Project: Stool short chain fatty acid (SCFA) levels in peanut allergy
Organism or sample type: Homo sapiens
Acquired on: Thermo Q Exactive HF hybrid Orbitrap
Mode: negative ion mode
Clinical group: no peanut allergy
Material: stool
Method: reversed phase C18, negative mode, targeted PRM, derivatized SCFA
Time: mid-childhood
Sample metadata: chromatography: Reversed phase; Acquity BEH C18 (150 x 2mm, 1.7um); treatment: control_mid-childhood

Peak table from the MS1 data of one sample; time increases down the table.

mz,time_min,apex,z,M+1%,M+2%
419.1075,8.80,5.6e3,-,-,-
356.8310,8.80,7.1e3,-,-,-
201.0764,8.80,5.3e3,-,-,-
310.8625,8.80,4.9e3,-,-,-
358.1779,8.81,1.5e4,-,-,-
179.9805,8.81,5.2e3,-,-,-
356.1116,8.81,1.2e4,-,-,-
359.1709,8.82,5.3e3,-,-,-
236.0675,8.82,5.3e3,-,-,-
168.8355,8.83,6.8e3,-,-,-
367.9068,8.83,5.3e3,-,-,-
156.0657,8.83,5.2e3,-,-,-
444.8915,8.83,5.1e3,-,-,-
341.1643,8.83,1.3e4,-,-,-
306.1907,8.83,8.9e3,-,-,-
213.1129,8.83,7.9e3,-,-,-
441.1624,8.83,7.1e3,-,-,-
317.8924,8.83,7.0e3,-,-,-
171.8311,8.84,6.7e3,-,-,-
273.1346,8.84,5.3e3,-,-,-
174.9142,8.85,1.3e4,-,-,-
363.7741,8.85,1.3e4,-,-,-
361.7764,8.85,1.1e4,-,-,-
235.8613,8.85,9.6e3,-,-,-
365.7715,8.85,9.5e3,-,-,-
425.1258,8.85,8.1e3,-,-,-
271.1554,8.85,7.9e3,-,-,-
180.9291,8.85,7.5e3,-,-,-
387.8761,8.85,5.5e3,-,-,-
267.8731,8.85,2.2e4,-,-,-
424.8186,8.85,5.0e3,-,-,-
419.2418,8.86,7.2e3,-,-,-
345.1710,8.86,6.4e3,-,-,-
415.1014,8.86,6.2e3,-,-,-
360.8581,8.86,5.1e3,-,-,-
358.1416,8.86,1.4e4,-,-,-
255.8221,8.86,1.1e4,-,-,-
482.2374,8.86,9.5e3,-,-,-
233.9663,8.86,6.0e3,-,-,-
465.2470,8.87,1.8e4,-,-,-
268.8686,8.87,5.3e3,-,-,-
157.0862,8.87,5.0e3,-,-,-
390.9018,8.87,5.2e3,-,-,-
181.9313,8.87,5.0e3,-,-,-
267.8870,8.87,5.0e3,-,-,-
279.9548,8.88,8.7e3,-,-,-
416.2295,8.88,8.1e3,-,-,-
257.1396,8.88,1.3e4,-,-,-
225.9154,8.88,7.9e3,-,-,-
385.9393,8.88,6.1e3,-,-,-
243.9561,8.88,6.0e3,-,-,-
162.9117,8.88,5.2e3,-,-,-
349.1095,8.89,5.8e3,-,-,-
369.9471,8.89,5.4e3,-,-,-
307.1190,8.89,5.0e3,-,-,-
321.9427,8.89,5.1e3,-,-,-
472.1591,8.90,1.3e4,-,-,-
227.1287,8.90,8.5e3,-,-,-
417.9254,8.90,5.9e3,-,-,-
254.9057,8.90,5.9e3,-,-,-
259.0137,8.90,5.5e3,-,-,-
174.0014,8.90,8.7e3,-,-,-
193.9317,8.90,6.4e3,-,-,-
277.9066,8.90,5.4e3,-,-,-
215.0922,8.90,5.0e3,-,-,-
171.8312,8.91,8.5e3,-,-,-
180.9292,8.91,6.6e3,-,-,-
153.9324,8.91,5.0e3,-,-,-
199.9208,8.91,9.4e3,-,-,-
461.1599,8.92,5.9e3,-,-,-
166.9259,8.92,5.5e3,-,-,-
322.8870,8.92,1.3e4,-,-,-
174.9140,8.92,1.3e4,-,-,-
235.8612,8.92,8.8e3,-,-,-
171.8312,8.93,6.0e3,-,-,-
358.1180,8.94,6.1e3,-,-,-
389.8920,8.94,5.6e3,-,-,-
390.1289,8.94,8.6e3,-,-,-
170.8325,8.94,8.3e3,-,-,-
269.0855,8.94,5.5e3,-,-,-
159.1018,8.95,1.5e4,-,-,-
217.1634,8.95,9.5e3,-,-,-
173.1177,8.95,9.4e3,-,-,-
242.8750,8.95,8.4e3,-,-,-
344.1244,8.95,7.9e3,-,-,-
411.8940,8.95,7.5e3,-,-,-
432.8657,8.95,5.7e3,-,-,-
174.9964,8.95,1.3e4,-,-,-
181.0158,8.95,7.5e3,-,-,-
187.0138,8.95,5.2e3,-,-,-
169.0499,8.96,5.2e3,-,-,-
314.9243,8.96,5.1e3,-,-,-
401.1219,8.96,8.8e3,-,-,-
237.9244,8.96,5.0e3,-,-,-
313.1119,8.97,1.7e4,-,-,-
371.1174,8.97,9.7e3,-,-,-
297.1168,8.97,8.4e3,-,-,-
185.0061,8.98,7.4e3,-,-,-
439.1413,8.98,7.2e3,-,-,-
266.9102,8.98,6.2e3,-,-,-
